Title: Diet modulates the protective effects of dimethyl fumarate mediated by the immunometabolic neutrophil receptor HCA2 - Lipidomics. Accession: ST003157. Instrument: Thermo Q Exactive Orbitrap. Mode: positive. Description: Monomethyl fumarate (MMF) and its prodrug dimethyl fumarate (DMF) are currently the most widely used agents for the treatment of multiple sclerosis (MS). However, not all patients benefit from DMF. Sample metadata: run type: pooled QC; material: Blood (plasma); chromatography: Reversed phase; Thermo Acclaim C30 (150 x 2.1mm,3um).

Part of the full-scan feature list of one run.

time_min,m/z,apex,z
11.39,1606.6796,2.3e6,-
11.39,1628.1706,1.7e6,2
11.39,1645.1616,1.7e6,-
11.39,769.5919,7.5e5,-
11.44,605.5506,1.1e7,1
11.44,1619.1739,4.6e6,-
11.44,882.6043,3.2e6,-
11.44,809.0856,3.0e6,-
11.44,1569.1668,2.6e6,-
11.44,1214.8893,2.0e6,-
11.44,1235.3764,2.0e6,2
11.44,1468.8895,1.9e6,1
11.44,811.6634,1.6e6,-
11.44,735.5708,1.4e6,-
11.44,1213.3794,1.2e6,2
11.44,1215.3895,9.6e5,-
11.51,832.5816,1.0e7,1
11.51,824.5578,4.5e6,1
11.51,1662.1621,3.5e6,1
11.51,820.5814,1.2e6,-
11.51,1425.0899,1.1e6,-
11.51,611.5412,8.5e5,-
11.51,1269.8720,8.5e5,-
11.56,806.5688,2.1e6,-
11.56,893.5602,1.9e6,1
11.56,944.5583,1.7e6,-
11.56,771.6419,1.6e6,-
11.56,753.6129,1.0e6,-
11.62,748.5863,1.2e7,1
11.62,782.5703,7.0e6,-
11.62,745.6233,4.3e6,1
11.62,780.5508,9.5e5,-
11.67,1644.1919,8.5e6,1
11.67,1530.1479,4.8e6,1
11.67,835.6671,4.7e6,-
11.67,766.5365,4.5e6,-
11.67,844.6188,3.3e6,1
11.67,874.5722,2.7e6,1
11.67,884.6147,2.1e6,-
11.67,1251.3999,2.0e6,2
11.67,1226.8907,1.7e6,1
11.67,1712.1819,1.6e6,1
11.67,1442.8733,1.6e6,-
11.67,766.5729,9.4e5,-
11.67,1687.1748,8.2e5,-
11.71,1580.1610,1.2e7,1
11.71,770.6065,1.1e7,1
11.71,1694.2070,8.1e6,1
11.71,926.5864,6.1e6,1
11.71,752.5599,5.0e6,1
11.71,846.6356,4.0e6,1
11.71,1602.1388,3.6e6,1
11.71,1632.2211,3.5e6,1
11.71,684.5572,3.0e6,1
11.71,1657.7025,3.0e6,2
11.71,1239.3963,2.0e6,2
11.71,1661.2390,1.8e6,-
11.71,1656.2313,1.8e6,1
11.71,1624.6755,1.5e6,1
11.71,1668.1928,1.4e6,1
11.71,2062.9873,1.3e6,2
11.71,1679.1969,1.3e6,1
11.71,1276.4027,1.2e6,2
11.71,848.1047,1.1e6,-
11.71,1219.3959,7.6e5,-
11.71,1273.8887,7.6e5,2
11.78,1556.1623,9.5e6,1
11.78,1586.2139,7.4e6,1
11.78,1610.2168,6.5e6,1
11.78,1670.7095,4.5e6,1
11.78,2077.0101,4.0e6,-
11.78,982.6888,3.7e6,-
11.78,2065.0139,3.6e6,-
11.78,1264.4036,3.1e6,2
11.78,2053.0056,2.8e6,-
11.78,2077.5127,2.6e6,-
11.78,1645.6990,2.5e6,1
11.78,2053.5015,2.1e6,-
11.78,1682.7095,1.8e6,2
11.78,1738.1981,1.8e6,1
11.78,1652.6898,1.7e6,-
11.78,1633.6989,1.7e6,1
11.78,1705.2053,1.6e6,-
11.78,813.7225,1.5e6,-
11.78,2041.4738,1.5e6,-
11.78,1564.1657,1.5e6,-
11.78,2457.7946,1.5e6,-
11.78,836.1105,1.4e6,-
11.78,1654.2020,1.4e6,-
11.78,1639.1866,1.3e6,-
11.78,1233.4033,1.2e6,2
11.78,2031.4796,1.2e6,-
11.78,2050.9857,1.2e6,-
11.78,1692.1954,1.1e6,2
11.78,2098.9977,1.0e6,-
11.78,2069.9905,8.7e5,-
11.78,2038.9976,8.6e5,1
11.84,812.6977,9.2e6,1
11.84,796.5841,6.0e6,-
11.84,1588.1594,5.9e6,1
11.84,812.6802,5.8e6,-
11.84,797.6552,5.8e6,1
11.84,812.5152,3.2e6,1
11.84,1614.1743,2.8e6,-
11.84,635.5407,2.3e6,-
11.84,1227.3952,1.7e6,2
11.84,1286.9006,1.6e6,2
11.84,1688.1793,1.5e6,1
11.84,1642.1777,1.4e6,-
11.84,2045.9994,1.4e6,-
11.84,1639.6930,1.2e6,1
11.84,1221.8990,1.1e6,-
11.84,1686.1873,1.0e6,-
11.90,791.6145,3.5e6,-
11.90,1714.1935,3.0e6,1
11.90,1606.2075,2.2e6,1
11.90,798.5422,1.9e6,-
11.90,1630.2125,1.8e6,1
11.90,842.6017,1.6e6,-
11.90,847.0985,1.3e6,-
11.90,835.1002,1.2e6,-
11.95,816.5881,3.1e6,1
11.95,1532.2011,2.5e6,1
11.95,850.5715,2.4e6,1
11.95,613.5562,2.4e6,1
11.95,1604.1972,1.3e6,1
11.95,1207.3973,1.3e6,2
11.95,764.6172,9.5e5,-
11.95,1220.4041,8.9e5,1
11.95,1578.1796,7.6e5,1
11.95,1214.3946,5.1e5,-
12.00,742.5735,8.4e6,1
12.00,1580.1981,3.4e6,1
12.00,1558.2167,3.4e6,1
12.00,1554.1834,2.3e6,1
12.00,1194.3921,8.6e5,2
12.00,892.5581,7.9e5,-
12.00,720.6567,5.2e5,-
12.00,1528.1673,5.0e5,-
12.00,1209.3994,4.1e5,-
12.05,902.5861,1.2e7,1
12.05,1637.2318,2.4e6,-
12.05,771.6395,1.7e6,-
12.05,919.5767,1.7e6,1
12.05,970.5744,1.7e6,1
12.05,872.6531,1.5e6,1
12.05,1246.9085,9.3e5,-
12.05,1661.2176,8.9e5,-
12.05,829.6034,7.1e5,-
12.05,735.5731,5.4e5,-
12.05,900.5719,5.3e5,-
12.05,747.5407,5.0e5,-
12.05,1514.1840,4.1e5,-
12.05,802.0975,3.7e5,-
12.09,846.5984,1.4e7,1
12.09,914.5861,2.3e6,1
12.09,754.5750,1.6e6,1
12.09,1468.8903,9.3e5,-
12.09,1038.5621,8.1e5,-
12.09,893.5613,7.8e5,1
12.09,1593.1975,6.9e5,-
12.09,756.5544,5.2e5,-
12.09,793.6209,4.8e5,-
12.09,709.5169,4.7e5,-
12.15,1375.0752,1.1e6,1
12.15,861.6848,8.2e5,1
12.15,824.5527,7.1e5,-
12.15,849.6125,5.9e5,-
12.15,827.6648,5.7e5,-
12.15,944.5577,4.7e5,-
12.15,847.6380,3.4e5,-
12.20,794.5709,5.9e6,1
12.20,563.4653,3.6e6,1
12.20,653.5512,1.5e6,1
12.20,816.5509,8.3e5,-
12.20,732.5540,5.0e5,-
12.20,1425.0903,3.9e5,-
12.25,639.4968,7.5e6,1
12.25,691.5285,5.3e6,1
12.25,631.5669,3.7e6,1
12.25,549.4882,3.5e6,1
12.25,770.5705,3.2e6,1
12.25,702.5446,2.4e6,1
12.25,634.5416,2.1e6,-
12.25,1155.9735,2.0e6,-
12.25,686.5731,1.6e6,1
12.25,908.6235,1.3e6,1
12.25,629.5514,1.3e6,1
12.25,669.5462,1.1e6,-
12.25,1401.0909,9.7e5,1
12.25,1129.9582,9.2e5,-
12.25,780.5518,9.1e5,1
12.25,913.5772,8.6e5,-
12.25,599.5041,7.2e5,-
12.25,1335.0800,6.9e5,1
12.25,724.5268,6.3e5,-
12.25,651.5360,4.2e5,-
12.25,830.5689,3.5e5,-
12.25,828.5540,2.6e5,-
12.25,901.5758,2.6e5,-
